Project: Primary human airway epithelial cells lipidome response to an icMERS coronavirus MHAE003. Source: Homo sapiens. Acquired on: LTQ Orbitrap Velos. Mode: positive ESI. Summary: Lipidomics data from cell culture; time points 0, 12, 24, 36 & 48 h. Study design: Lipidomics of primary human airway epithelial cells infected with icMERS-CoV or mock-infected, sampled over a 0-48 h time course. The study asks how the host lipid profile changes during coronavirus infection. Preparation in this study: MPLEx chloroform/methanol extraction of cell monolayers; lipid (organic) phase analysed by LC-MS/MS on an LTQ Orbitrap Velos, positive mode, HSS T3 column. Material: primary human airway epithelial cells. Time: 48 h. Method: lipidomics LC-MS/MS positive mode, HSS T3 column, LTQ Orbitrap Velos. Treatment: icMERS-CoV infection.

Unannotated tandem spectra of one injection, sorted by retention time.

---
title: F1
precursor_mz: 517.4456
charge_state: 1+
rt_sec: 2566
productMz: [405.4870, 406.3322, 499.5849, 502.5934]
abundance: [1000, 39, 46, 114]

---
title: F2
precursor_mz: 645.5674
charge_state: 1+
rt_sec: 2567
productMz: [533.6053, 558.6948, 559.6265, 585.8134, 586.9435, 587.6657, 588.9406, 589.8113, 599.7792, 600.6527, 609.6209, 627.0222, 627.7601, 628.7079]
abundance: [62, 1000, 24, 24, 32, 123, 27, 93, 27, 34, 38, 47, 229, 262]

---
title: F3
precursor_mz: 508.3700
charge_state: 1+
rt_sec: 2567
productMz: [95.0855, 97.1010, 109.1011, 123.1166, 138.1277, 140.1068, 183.1489, 314.3413, 490.4689]
abundance: [26, 21, 42, 32, 31, 146, 24, 1000, 68]

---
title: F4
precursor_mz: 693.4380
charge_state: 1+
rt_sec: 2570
productMz: [184.0731, 185.0768, 401.1878, 457.2488, 579.3229, 635.3848, 665.4312, 693.4333]
abundance: [1000, 22, 41, 104, 81, 77, 155, 34]

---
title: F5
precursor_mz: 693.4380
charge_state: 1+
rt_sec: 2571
productMz: [184.1055, 535.6205, 581.6722, 619.6855, 633.7706, 635.5745, 636.6256, 637.5527, 647.7537, 648.7460, 665.6339, 674.8101, 675.6780, 676.8043]
abundance: [336, 24, 23, 22, 30, 1000, 48, 82, 28, 33, 251, 59, 402, 66]

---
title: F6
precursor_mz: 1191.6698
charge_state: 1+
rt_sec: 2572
productMz: [158.9963, 170.9964, 261.0279, 279.0386, 321.0492, 380.2469, 392.2467, 394.2617, 434.2563, 452.2682, 542.2991, 900.5798, 1147.6854, 1191.6707]
abundance: [31, 64, 1000, 338, 135, 153, 36, 38, 24, 28, 601, 501, 43, 59]

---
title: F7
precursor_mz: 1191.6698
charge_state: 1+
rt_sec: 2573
productMz: [380.3365, 542.4506, 662.5914, 762.8103, 780.8217, 882.7479, 900.8225, 1173.9725]
abundance: [22, 254, 33, 23, 73, 60, 1000, 134]

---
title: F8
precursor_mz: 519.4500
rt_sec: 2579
productMz: [251.2887, 365.4477, 405.4922, 406.4906, 407.4654, 447.5459, 504.5959]
abundance: [26, 108, 258, 1000, 439, 49, 151]

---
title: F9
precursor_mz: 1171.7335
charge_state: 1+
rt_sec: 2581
productMz: [406.1917, 745.4407, 825.1575, 838.9362, 871.7972, 959.8118, 994.0442, 1000.3433, 1025.9166, 1035.9088, 1138.3450, 1141.2981, 1154.9838, 1156.3969]
abundance: [275, 411, 799, 383, 325, 295, 300, 389, 281, 255, 278, 492, 1000, 334]

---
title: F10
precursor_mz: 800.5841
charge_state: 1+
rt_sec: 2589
productMz: [184.1744, 534.5302, 615.7627, 617.8585, 659.8723, 688.7740, 715.9875, 739.8577, 740.8956, 741.8833, 757.7765, 766.8265, 782.7728, 783.5436]
abundance: [971, 84, 120, 84, 209, 92, 66, 63, 117, 479, 77, 163, 1000, 104]

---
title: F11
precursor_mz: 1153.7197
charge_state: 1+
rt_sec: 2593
productMz: [700.9109, 791.7133, 805.7131, 869.8031, 889.7313, 991.8423, 1033.9072, 1042.2302, 1059.7531, 1068.6460, 1093.7990, 1103.1725, 1125.4965, 1136.1854]
abundance: [501, 585, 480, 430, 490, 609, 516, 656, 541, 815, 749, 532, 589, 1000]

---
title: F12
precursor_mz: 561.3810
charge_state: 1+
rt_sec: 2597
productMz: [337.4067, 463.6591, 487.6611, 503.6686, 504.7406, 515.7144, 516.6136, 517.7511, 518.6640, 525.6627, 542.7004, 543.6664, 544.5619, 546.5945]
abundance: [66, 46, 73, 143, 196, 109, 47, 46, 75, 92, 310, 1000, 96, 64]

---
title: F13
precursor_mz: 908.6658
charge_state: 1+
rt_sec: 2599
productMz: [227.2310, 228.0356, 255.2378, 255.8738, 487.4722, 515.4325, 559.5059, 890.8726, 891.8417]
abundance: [718, 27, 1000, 55, 40, 49, 27, 44, 292]

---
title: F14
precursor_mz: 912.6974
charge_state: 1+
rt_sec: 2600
productMz: [227.2390, 228.0573, 255.2715, 256.1660, 271.3152, 359.3915, 387.4043, 827.6989, 894.8657, 895.9209]
abundance: [652, 31, 1000, 46, 34, 42, 35, 41, 43, 90]

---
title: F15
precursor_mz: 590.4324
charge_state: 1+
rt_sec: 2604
productMz: [503.4770, 505.7296, 527.6601, 530.7859, 531.6819, 532.5893, 533.9932, 534.7041, 545.6275, 547.4709, 554.7836, 571.6979, 572.6945, 573.5812]
abundance: [270, 60, 104, 66, 103, 113, 133, 179, 69, 62, 47, 179, 917, 1000]

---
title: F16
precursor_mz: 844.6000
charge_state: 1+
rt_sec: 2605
productMz: [184.1626, 283.1049, 584.7209, 659.8180, 682.6849, 690.7700, 703.7635, 724.7794, 730.6953, 785.7860, 800.7001, 808.8148, 810.8137, 826.8214]
abundance: [63, 95, 67, 881, 46, 48, 57, 68, 264, 57, 58, 84, 455, 1000]

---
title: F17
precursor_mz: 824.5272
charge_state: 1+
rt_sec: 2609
productMz: [184.1360, 184.7758, 641.7930, 683.8475, 702.1322, 737.6396, 764.9426, 765.7673, 766.7919, 781.7570, 788.7985, 790.8563, 806.8075, 807.8329]
abundance: [404, 71, 92, 61, 44, 79, 57, 1000, 47, 70, 48, 78, 625, 41]

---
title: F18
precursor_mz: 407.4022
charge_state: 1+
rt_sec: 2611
productMz: [123.1059, 137.1530, 155.1317, 161.2083, 179.1516, 197.1656, 323.2627, 351.4146, 362.7392, 376.4009, 390.4624]
abundance: [269, 122, 193, 88, 215, 139, 247, 592, 164, 1000, 303]

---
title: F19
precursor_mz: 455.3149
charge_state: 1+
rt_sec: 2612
productMz: [140.1410, 173.2085, 188.2298, 245.2694, 315.3165, 329.3271, 353.3444, 385.4376, 395.4774, 396.4628, 398.3586, 399.4265, 409.6623]
abundance: [678, 173, 205, 543, 187, 198, 218, 576, 264, 261, 511, 1000, 305]

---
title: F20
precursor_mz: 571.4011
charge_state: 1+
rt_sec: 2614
productMz: [371.4189, 496.5783, 497.7109, 511.7360, 513.5930, 514.5549, 515.5975, 525.6373, 526.5578, 527.6463, 535.8615, 552.7618, 553.6432, 554.5762]
abundance: [103, 69, 79, 90, 204, 201, 251, 85, 79, 120, 98, 605, 1000, 286]

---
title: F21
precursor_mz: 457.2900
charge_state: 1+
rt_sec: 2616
productMz: [109.1012, 127.1116, 149.0596, 216.2318, 345.1609, 401.2238, 457.2859]
abundance: [13, 7, 15, 9, 40, 363, 1000]

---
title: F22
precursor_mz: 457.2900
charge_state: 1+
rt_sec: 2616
productMz: [345.2564, 401.3102, 402.2282]
abundance: [37, 1000, 32]

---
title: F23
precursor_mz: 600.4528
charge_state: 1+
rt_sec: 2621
productMz: [263.3165, 319.3892, 337.3925, 360.3730, 513.5369, 525.5612, 540.6545, 543.6183, 544.5585, 557.5346, 558.6260, 581.7675, 582.7237, 583.6100]
abundance: [264, 193, 169, 270, 740, 187, 215, 269, 492, 147, 183, 385, 1000, 637]

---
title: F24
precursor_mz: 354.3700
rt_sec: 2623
productMz: [97.0996, 103.1293, 111.0874, 175.1328, 175.8176, 214.2544, 227.1685, 285.3372, 295.2643, 298.3544, 337.3803]
abundance: [32, 1000, 34, 653, 115, 22, 29, 31, 133, 56, 554]

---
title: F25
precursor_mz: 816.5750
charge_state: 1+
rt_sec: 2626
productMz: [184.1733, 390.4338, 462.4213, 631.7626, 632.4578, 675.8162, 704.8177, 756.7574, 757.7716, 758.7468, 780.7445, 782.7941, 798.7786, 799.8628]
abundance: [135, 60, 49, 950, 43, 109, 102, 47, 79, 52, 142, 316, 1000, 109]

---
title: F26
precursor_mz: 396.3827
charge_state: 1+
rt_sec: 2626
productMz: [111.0949, 129.1026, 129.8745, 177.1799, 270.0593, 275.7391, 335.7516, 341.4031, 355.1900, 364.6762, 369.4398, 380.4544]
abundance: [622, 1000, 55, 38, 133, 34, 34, 57, 35, 68, 57, 74]

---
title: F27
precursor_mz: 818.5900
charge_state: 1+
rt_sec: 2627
productMz: [184.1364, 481.4086, 482.5258, 633.7990, 676.6548, 677.7523, 698.6935, 731.6160, 759.8938, 775.6171, 782.7937, 784.8774, 800.8196, 801.8175]
abundance: [111, 41, 31, 170, 26, 34, 96, 30, 34, 26, 33, 186, 1000, 49]

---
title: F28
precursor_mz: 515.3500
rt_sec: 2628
productMz: [402.2262, 403.1968, 403.2330, 442.3765, 443.3857, 458.2902, 459.2928, 500.4066, 515.3564]
abundance: [81, 39, 117, 21, 57, 249, 1000, 22, 165]

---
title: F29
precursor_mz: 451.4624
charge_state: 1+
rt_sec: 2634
productMz: [99.1156, 123.1409, 137.1278, 155.1829, 157.1821, 269.2464, 279.3504, 367.4179, 379.4438, 390.9284, 394.4809, 395.4119, 419.6540, 423.6637]
abundance: [1000, 434, 54, 839, 72, 42, 48, 62, 72, 43, 62, 472, 124, 76]

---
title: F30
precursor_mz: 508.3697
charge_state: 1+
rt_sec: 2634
productMz: [315.1721, 448.6790, 450.6667, 462.7856, 463.6651, 471.8848, 472.6758, 478.6717, 489.7236, 490.6638, 491.5806]
abundance: [349, 39, 27, 44, 40, 26, 115, 23, 171, 1000, 136]

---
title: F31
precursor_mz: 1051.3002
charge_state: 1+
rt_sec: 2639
productMz: [746.5515, 840.6520, 853.6204, 880.1758, 917.5392, 921.8596, 939.2913, 940.0741, 966.8427, 983.5468, 994.3008, 1008.2133, 1033.1183, 1033.9426]
abundance: [286, 242, 283, 286, 246, 365, 580, 384, 248, 296, 338, 277, 596, 1000]

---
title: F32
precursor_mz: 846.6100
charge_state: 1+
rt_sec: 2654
productMz: [120.9661, 184.0731, 185.0758, 363.2892, 364.2925, 385.2714, 386.2753, 483.2471, 484.2510, 580.4240, 648.4818, 663.4949, 734.5423, 760.6067]
abundance: [91, 1000, 66, 125, 129, 73, 76, 192, 169, 72, 447, 210, 418, 86]

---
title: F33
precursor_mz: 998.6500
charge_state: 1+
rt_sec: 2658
productMz: [492.7243, 493.7373, 494.8138, 511.6991, 716.7397, 818.9213, 824.9768, 837.0554, 878.8517, 913.8474, 922.8901, 940.9547, 980.8392, 981.6587]
abundance: [147, 169, 256, 84, 83, 89, 102, 211, 356, 89, 96, 161, 1000, 121]

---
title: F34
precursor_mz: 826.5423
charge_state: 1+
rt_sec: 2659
productMz: [184.1181, 184.9529, 544.5489, 601.7545, 641.7576, 643.8531, 685.8167, 713.8489, 714.8671, 739.7915, 767.8442, 783.8654, 808.8508, 809.7267]
abundance: [1000, 43, 40, 40, 223, 41, 58, 92, 96, 87, 104, 53, 802, 52]

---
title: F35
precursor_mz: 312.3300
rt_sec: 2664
productMz: [151.1689, 175.1962, 181.1994, 190.0531, 195.0695, 223.2715, 240.2872, 248.3095, 253.8093, 257.0733, 268.7749, 271.2811, 282.9438, 308.2255]
abundance: [326, 236, 118, 1000, 429, 118, 299, 173, 346, 298, 418, 221, 300, 111]

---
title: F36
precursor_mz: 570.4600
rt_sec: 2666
productMz: [123.1169, 124.1202, 311.2945, 312.2977, 328.3209, 329.3244, 368.3523, 369.3554, 370.3585, 395.3710, 451.4341, 570.4629]
abundance: [381, 143, 41, 65, 39, 65, 434, 1000, 167, 51, 20, 298]

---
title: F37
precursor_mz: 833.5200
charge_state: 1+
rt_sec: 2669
productMz: [281.0924, 283.0476, 284.0300, 285.0942, 355.1629, 356.1566, 509.5475, 549.5893, 551.6276, 573.6009, 648.8576, 746.7533, 773.6135, 815.9568]
abundance: [174, 1000, 365, 229, 516, 375, 140, 156, 506, 551, 402, 155, 211, 611]

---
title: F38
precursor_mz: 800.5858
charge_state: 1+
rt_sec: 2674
productMz: [184.0808, 184.8912, 522.6429, 534.5718, 562.5972, 615.5996, 617.6726, 659.7484, 688.8179, 741.7192, 764.7574, 766.7047, 782.7524, 783.8273]
abundance: [1000, 42, 20, 22, 22, 29, 49, 68, 37, 40, 50, 43, 451, 36]

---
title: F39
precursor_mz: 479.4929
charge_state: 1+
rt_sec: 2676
productMz: [404.6637, 406.6848, 418.6775, 421.7990, 433.4225, 434.5283, 443.8221, 447.7102, 462.6713]
abundance: [217, 238, 96, 92, 148, 1000, 66, 68, 505]

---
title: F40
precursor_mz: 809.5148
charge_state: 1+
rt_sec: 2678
productMz: [184.1913, 624.7029, 626.7795, 668.8683, 697.7635, 724.7506, 749.9613, 750.7695, 751.8448, 766.8564, 774.8030, 791.8113, 792.8280, 800.9910]
abundance: [448, 462, 147, 257, 151, 370, 232, 918, 247, 250, 133, 1000, 254, 638]

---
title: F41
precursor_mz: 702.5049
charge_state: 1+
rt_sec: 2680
productMz: [184.1409, 364.3916, 540.7584, 604.6854, 657.8110, 683.7738, 684.7411, 685.7354]
abundance: [1000, 92, 22, 22, 24, 22, 63, 37]

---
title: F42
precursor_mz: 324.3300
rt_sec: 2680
productMz: [135.1550, 138.1492, 156.2013, 170.1446, 248.3104, 267.3288, 279.3495, 280.2843, 291.1388]
abundance: [96, 77, 97, 129, 75, 133, 1000, 192, 77]

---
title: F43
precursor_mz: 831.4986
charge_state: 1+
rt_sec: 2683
productMz: [265.0635, 283.1029, 283.9406, 549.6515, 571.6632, 589.6644, 646.7551, 813.8751]
abundance: [23, 1000, 48, 354, 382, 61, 49, 30]

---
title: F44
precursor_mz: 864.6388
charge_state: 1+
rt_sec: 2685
productMz: [227.2828, 255.2858, 255.9315, 487.4626, 515.4635, 722.6440, 787.7915, 805.7585, 846.8217, 847.8273]
abundance: [846, 1000, 100, 54, 42, 26, 29, 88, 72, 407]

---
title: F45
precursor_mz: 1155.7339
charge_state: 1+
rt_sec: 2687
productMz: [485.8557, 710.3790, 812.3533, 816.4567, 823.9091, 857.1371, 907.8606, 951.9078, 1006.3969, 1043.1556, 1065.3285, 1094.0719, 1119.9126, 1138.1807]
abundance: [259, 397, 362, 235, 244, 281, 354, 294, 456, 229, 307, 342, 267, 1000]

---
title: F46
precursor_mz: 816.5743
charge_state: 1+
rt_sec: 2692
productMz: [184.0925, 492.6024, 549.8895, 550.7618, 629.7969, 630.9334, 631.7647, 660.7028, 675.9028, 704.7900, 780.8502, 782.8204, 798.8120, 799.9443]
abundance: [161, 229, 37, 128, 41, 36, 1000, 38, 117, 73, 86, 223, 819, 117]

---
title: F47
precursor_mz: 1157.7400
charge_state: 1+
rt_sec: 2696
productMz: [255.2881, 256.2278, 300.3622, 704.9271, 759.8846, 769.6990, 810.8632, 878.1785, 888.0399, 893.6180, 933.2014, 1003.1488, 1045.2411, 1140.9612]
abundance: [1000, 665, 123, 108, 143, 144, 118, 336, 126, 255, 133, 123, 228, 260]

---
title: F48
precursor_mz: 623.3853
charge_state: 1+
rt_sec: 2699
productMz: [399.1353, 455.1977, 511.2604, 567.3229, 623.3845]
abundance: [88, 597, 1000, 248, 24]

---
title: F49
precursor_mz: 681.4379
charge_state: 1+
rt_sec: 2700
productMz: [134.9822, 140.1432, 184.0731, 185.0766, 227.2013, 241.2067, 260.1595, 295.1950, 340.3199, 341.3241, 363.1731, 399.1288, 495.2580, 569.4553]
abundance: [83, 57, 1000, 70, 76, 52, 49, 44, 59, 130, 60, 50, 50, 85]

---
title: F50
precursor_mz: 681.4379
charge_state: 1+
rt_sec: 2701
productMz: [184.0343, 423.4886, 424.4952, 569.6276, 607.6215, 617.8211, 621.7248, 623.7326, 624.7415, 625.5648, 635.7853, 662.7462, 663.7403, 664.7730]
abundance: [410, 265, 467, 872, 209, 367, 184, 282, 401, 760, 324, 521, 1000, 259]

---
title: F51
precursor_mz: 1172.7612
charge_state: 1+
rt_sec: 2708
productMz: [578.7416, 596.2534, 623.6464, 823.9083, 854.8187, 859.3402, 866.7463, 869.3192, 923.9274, 985.3063, 1083.0433, 1128.8029, 1155.1230, 1165.2228]
abundance: [644, 439, 367, 236, 215, 331, 266, 308, 231, 261, 216, 237, 1000, 269]

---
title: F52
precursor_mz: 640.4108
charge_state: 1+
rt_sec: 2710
productMz: [542.7153, 550.7870, 559.8011, 564.6593, 568.7559, 577.7629, 580.5234, 582.5405, 584.5779, 596.8807, 605.6691, 622.6679, 623.6746, 631.8649]
abundance: [101, 273, 133, 92, 228, 176, 140, 267, 264, 116, 109, 1000, 867, 90]

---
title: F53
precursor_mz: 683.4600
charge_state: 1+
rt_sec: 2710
productMz: [91.8850, 109.1022, 191.1589, 240.1265, 243.7653, 277.2602, 306.0875, 314.3416, 319.3078, 333.3437, 370.4037, 545.2220, 552.6082, 603.5972]
abundance: [66, 65, 75, 72, 65, 60, 69, 796, 68, 65, 1000, 60, 292, 65]

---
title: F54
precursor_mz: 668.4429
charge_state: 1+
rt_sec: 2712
productMz: [455.1978, 511.2605, 567.3228, 623.3849]
abundance: [249, 1000, 718, 171]

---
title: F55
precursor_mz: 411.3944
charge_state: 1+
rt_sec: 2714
productMz: [115.1287, 127.1082, 153.1929, 171.1908, 185.1574, 185.8179, 200.2184, 201.1406, 217.2431, 243.2325, 299.3043, 355.4049, 356.0601, 394.4860]
abundance: [1000, 98, 116, 589, 514, 62, 347, 88, 44, 529, 46, 942, 80, 155]

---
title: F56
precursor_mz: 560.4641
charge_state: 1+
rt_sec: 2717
productMz: [138.1591, 332.3900, 448.5358, 449.5140, 500.6077, 501.6588, 502.8725, 503.7914, 504.6623, 515.5825, 541.7079, 542.6636, 543.6293]
abundance: [71, 34, 1000, 21, 247, 33, 67, 151, 56, 52, 92, 254, 55]

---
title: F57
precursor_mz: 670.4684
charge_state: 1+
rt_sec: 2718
productMz: [91.0543, 105.0335, 111.0441, 129.0546, 267.2680, 314.3415, 331.1300, 387.1934, 395.3167, 406.1980, 413.3259, 512.2628, 513.2667, 569.3278]
abundance: [1000, 172, 262, 444, 92, 59, 77, 97, 50, 45, 184, 51, 76, 67]

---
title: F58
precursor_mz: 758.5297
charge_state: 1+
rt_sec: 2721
productMz: [184.1073, 281.1201, 341.1085, 395.4155, 429.2088, 503.2152, 573.6566, 574.5170, 604.7317, 617.7150, 671.6060, 698.6216, 699.6611, 740.8027]
abundance: [411, 123, 20, 21, 68, 163, 1000, 36, 31, 896, 48, 24, 85, 214]

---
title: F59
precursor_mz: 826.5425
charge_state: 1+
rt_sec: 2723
productMz: [184.0913, 513.7351, 641.8092, 643.7264, 685.8267, 724.7441, 739.8435, 767.8011, 770.6558, 783.6198, 790.9951, 792.8129, 808.7910, 809.5374]
abundance: [1000, 38, 119, 53, 95, 45, 81, 111, 41, 52, 35, 87, 533, 54]

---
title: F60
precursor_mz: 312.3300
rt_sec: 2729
productMz: [97.1236, 168.1901, 211.0854, 228.8534, 255.3065, 293.7629]
abundance: [801, 590, 418, 333, 419, 1000]

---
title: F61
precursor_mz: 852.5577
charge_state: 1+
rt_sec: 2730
productMz: [287.1402, 539.7009, 657.9734, 667.8304, 740.8523, 765.6954, 775.8893, 792.8401, 793.7930, 809.6976, 816.8203, 818.9005, 834.7659, 835.7861]
abundance: [636, 134, 162, 456, 267, 568, 150, 214, 687, 157, 127, 262, 1000, 278]

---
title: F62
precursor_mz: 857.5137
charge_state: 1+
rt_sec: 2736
productMz: [265.1726, 283.1004, 283.7258, 575.7013, 597.7078, 615.6978, 672.8038, 839.8678]
abundance: [22, 1000, 79, 478, 637, 83, 39, 20]

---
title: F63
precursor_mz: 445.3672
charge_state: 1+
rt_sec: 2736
productMz: [132.1668, 149.1240, 161.1086, 189.2074, 190.0271, 207.2136, 315.3898, 389.2999, 427.5223, 429.1602]
abundance: [610, 24, 66, 1000, 41, 182, 23, 70, 228, 340]

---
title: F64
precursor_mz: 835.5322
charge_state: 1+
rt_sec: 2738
productMz: [341.3303, 499.4346, 553.5797, 575.7814, 581.6122, 633.5781, 650.9120, 694.8568, 748.7653, 750.7559, 776.0286, 776.9005, 777.9020, 817.8300]
abundance: [217, 213, 511, 979, 218, 297, 206, 250, 249, 230, 448, 396, 287, 1000]

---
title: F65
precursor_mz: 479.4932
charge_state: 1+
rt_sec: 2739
productMz: [348.6559, 406.6902, 418.7470, 420.6921, 421.7215, 422.7303, 423.5106, 434.5331, 442.6643, 443.7913]
abundance: [91, 209, 130, 165, 133, 355, 1000, 712, 93, 161]

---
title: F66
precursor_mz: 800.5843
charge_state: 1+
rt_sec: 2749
productMz: [184.0927, 518.5143, 522.5005, 536.5938, 560.6333, 615.7727, 659.7957, 671.6113, 688.7544, 764.7953, 766.8730, 782.8074, 791.8801, 800.5920]
abundance: [896, 43, 88, 60, 91, 57, 108, 132, 66, 61, 139, 1000, 59, 253]

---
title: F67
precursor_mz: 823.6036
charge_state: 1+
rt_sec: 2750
productMz: [123.1168, 166.1590, 184.0732, 202.1070, 283.2630, 284.1853, 324.2165, 340.3209, 366.3362, 402.2120, 422.3993, 623.4984, 705.5764, 823.6032]
abundance: [135, 26, 115, 106, 53, 191, 34, 1000, 54, 111, 36, 371, 37, 432]

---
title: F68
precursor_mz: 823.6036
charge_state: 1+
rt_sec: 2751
productMz: [283.3249, 284.2918, 402.3533, 485.4467, 567.5436, 583.7407, 623.7090, 649.7077, 705.7766, 723.8103, 764.8058, 805.8595]
abundance: [56, 144, 146, 24, 93, 47, 1000, 29, 185, 156, 21, 42]

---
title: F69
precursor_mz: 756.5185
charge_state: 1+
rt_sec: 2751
productMz: [95.0856, 109.1012, 110.0212, 120.9661, 121.1012, 123.1167, 124.9997, 135.1167, 138.1275, 184.0731, 207.9977, 549.4871, 571.4705]
abundance: [76, 33, 75, 286, 37, 29, 46, 35, 30, 1000, 679, 114, 24]

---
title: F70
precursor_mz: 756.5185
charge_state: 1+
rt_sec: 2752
productMz: [184.1526, 208.0940, 549.7141, 571.7362, 615.7249, 644.6621, 658.7739, 669.6965, 697.7751, 698.8009, 711.7751, 721.6786, 738.8055, 739.7114]
abundance: [423, 778, 641, 415, 1000, 200, 420, 800, 187, 177, 93, 131, 882, 235]

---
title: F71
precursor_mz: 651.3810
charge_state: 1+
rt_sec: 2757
productMz: [149.1660, 177.1862, 363.2831, 384.2867, 418.6896, 419.4096, 445.3758, 474.8744, 475.4983, 529.5400, 539.5573, 595.5067, 633.7204]
abundance: [38, 82, 114, 31, 32, 461, 121, 30, 443, 40, 24, 1000, 35]

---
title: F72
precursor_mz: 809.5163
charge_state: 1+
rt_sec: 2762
productMz: [184.1996, 532.6254, 624.6732, 650.7874, 668.8059, 694.1560, 711.8270, 746.9028, 750.1200, 750.8136, 773.9506, 775.8328, 791.8370, 792.7682]
abundance: [904, 144, 354, 142, 1000, 123, 139, 143, 136, 548, 138, 224, 921, 180]

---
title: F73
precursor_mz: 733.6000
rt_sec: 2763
productMz: [184.1308, 184.9742, 283.7082, 547.5978, 548.6965, 592.7294, 636.7073, 657.8051, 673.6226, 675.7219, 697.7762, 699.7639, 715.8252, 716.8722]
abundance: [1000, 141, 69, 76, 243, 629, 68, 237, 76, 309, 148, 85, 212, 122]

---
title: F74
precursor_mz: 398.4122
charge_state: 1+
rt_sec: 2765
productMz: [97.1013, 102.0915, 285.1603, 286.1645, 300.3258, 338.3428, 338.3749, 341.2238, 342.2277, 350.3796, 352.3145, 352.3598, 368.3889, 380.3886]
abundance: [53, 73, 90, 180, 183, 115, 85, 125, 579, 109, 49, 81, 846, 1000]

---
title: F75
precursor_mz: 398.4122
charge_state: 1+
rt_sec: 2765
productMz: [199.2131, 299.3289, 341.4173, 342.3616, 343.1533]
abundance: [23, 63, 217, 1000, 27]

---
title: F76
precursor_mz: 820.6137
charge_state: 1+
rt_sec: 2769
productMz: [227.2753, 255.2868, 256.1004, 459.3750, 460.4420, 481.3302, 482.3608, 487.4967, 515.5756, 802.9709, 803.8052]
abundance: [748, 1000, 37, 29, 36, 55, 92, 28, 31, 101, 478]

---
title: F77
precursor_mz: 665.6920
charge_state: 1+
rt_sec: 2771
productMz: [227.2141, 341.2913, 541.5839, 552.5988, 553.5660, 605.6981, 606.7306, 607.7230, 608.5363, 609.5576, 620.7493, 630.8385, 647.7538, 648.6468]
abundance: [57, 155, 46, 47, 167, 68, 44, 115, 135, 1000, 85, 98, 348, 119]

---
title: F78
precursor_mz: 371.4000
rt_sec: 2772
productMz: [116.9680, 118.9835, 171.1122, 192.8973, 195.0359, 196.0387, 268.9495, 301.3296, 310.9970, 329.0083]
abundance: [264, 25, 36, 20, 1000, 22, 76, 35, 52, 27]

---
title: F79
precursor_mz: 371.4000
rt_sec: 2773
productMz: [129.1238, 147.1241, 195.1297, 203.2472, 245.2999, 269.0903, 295.1494, 311.3789, 327.3165, 329.1286, 330.0525, 353.4284, 354.3798, 355.1901]
abundance: [62, 104, 168, 127, 79, 86, 222, 87, 63, 776, 105, 628, 69, 1000]

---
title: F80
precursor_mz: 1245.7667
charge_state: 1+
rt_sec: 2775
productMz: [454.9662, 480.5799, 669.1958, 923.5763, 955.1436, 961.4900, 1043.0781, 1076.1605, 1103.9968, 1132.1602, 1134.4146, 1172.5729, 1197.4109, 1228.4194]
abundance: [369, 354, 472, 378, 530, 307, 520, 1000, 532, 438, 381, 458, 371, 346]

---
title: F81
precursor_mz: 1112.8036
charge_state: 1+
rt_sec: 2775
productMz: [99.0439, 111.0440, 155.0697, 227.2003, 255.2315, 283.2631]
abundance: [24, 23, 20, 944, 180, 1000]

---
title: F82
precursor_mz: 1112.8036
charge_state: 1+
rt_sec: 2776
productMz: [227.2575, 283.3278, 284.0519, 327.3994, 359.3648, 415.4548, 587.6263, 1095.1217, 1096.0674]
abundance: [169, 1000, 25, 27, 23, 25, 21, 35, 201]

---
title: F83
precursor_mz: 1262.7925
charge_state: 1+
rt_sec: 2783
productMz: [669.6764, 809.7583, 822.8821, 896.8501, 975.2002, 1039.9274, 1077.2247, 1134.0447, 1149.2001, 1186.3981, 1191.2181, 1233.8503, 1240.5359, 1246.1438]
abundance: [835, 845, 787, 462, 481, 508, 646, 572, 625, 592, 541, 465, 1000, 519]

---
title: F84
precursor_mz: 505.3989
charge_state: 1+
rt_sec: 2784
productMz: [123.0702, 377.3232, 393.4600, 431.4985, 447.5342, 448.4565, 449.4526, 460.5361, 487.5793, 488.7102]
abundance: [20, 37, 28, 36, 61, 234, 825, 33, 1000, 47]

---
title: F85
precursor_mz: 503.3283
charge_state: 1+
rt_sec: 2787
productMz: [140.1434, 363.1721, 391.2036, 419.2344, 446.2894, 447.2654, 475.2972, 503.3275]
abundance: [20, 24, 47, 182, 50, 1000, 23, 675]

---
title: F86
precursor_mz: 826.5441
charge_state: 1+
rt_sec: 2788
productMz: [184.1510, 199.2006, 560.6130, 601.6647, 641.8398, 713.8390, 714.8391, 739.7633, 767.7306, 769.0240, 790.8445, 792.9146, 808.8013, 809.8127]
abundance: [775, 70, 71, 37, 144, 44, 49, 98, 151, 44, 51, 162, 1000, 106]

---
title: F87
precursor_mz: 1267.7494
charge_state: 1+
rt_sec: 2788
productMz: [226.0687, 388.1215, 730.2380, 740.5654, 902.6182, 1064.6699, 1267.7515]
abundance: [26, 88, 44, 22, 899, 234, 1000]

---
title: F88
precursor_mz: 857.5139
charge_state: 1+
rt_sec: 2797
productMz: [265.1512, 283.1460, 283.7857, 575.6930, 576.3992, 597.7181, 615.7178, 672.9070, 839.9901]
abundance: [30, 1000, 115, 481, 32, 762, 104, 33, 20]

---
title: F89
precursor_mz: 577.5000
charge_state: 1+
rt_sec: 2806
productMz: [237.3000, 339.4185, 351.3952, 352.4115, 353.4072, 464.5674, 465.5593, 502.6995, 504.6673, 505.7732, 559.7253, 561.7094]
abundance: [69, 271, 107, 147, 26, 1000, 246, 33, 62, 29, 45, 88]

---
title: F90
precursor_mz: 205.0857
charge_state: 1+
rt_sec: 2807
productMz: [104.0821, 108.9678, 121.1328, 123.0932, 132.9275, 135.0547, 149.1770, 150.1299, 158.8611, 164.1523, 177.1843, 178.1478]
abundance: [61, 41, 60, 75, 42, 321, 1000, 47, 52, 58, 172, 210]

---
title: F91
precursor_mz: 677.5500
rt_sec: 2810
productMz: [184.1331, 185.0784, 186.2122, 555.5680, 556.5225, 621.5760, 632.7711, 646.1479, 659.7040, 660.9417]
abundance: [1000, 190, 94, 229, 22, 33, 23, 20, 29, 21]
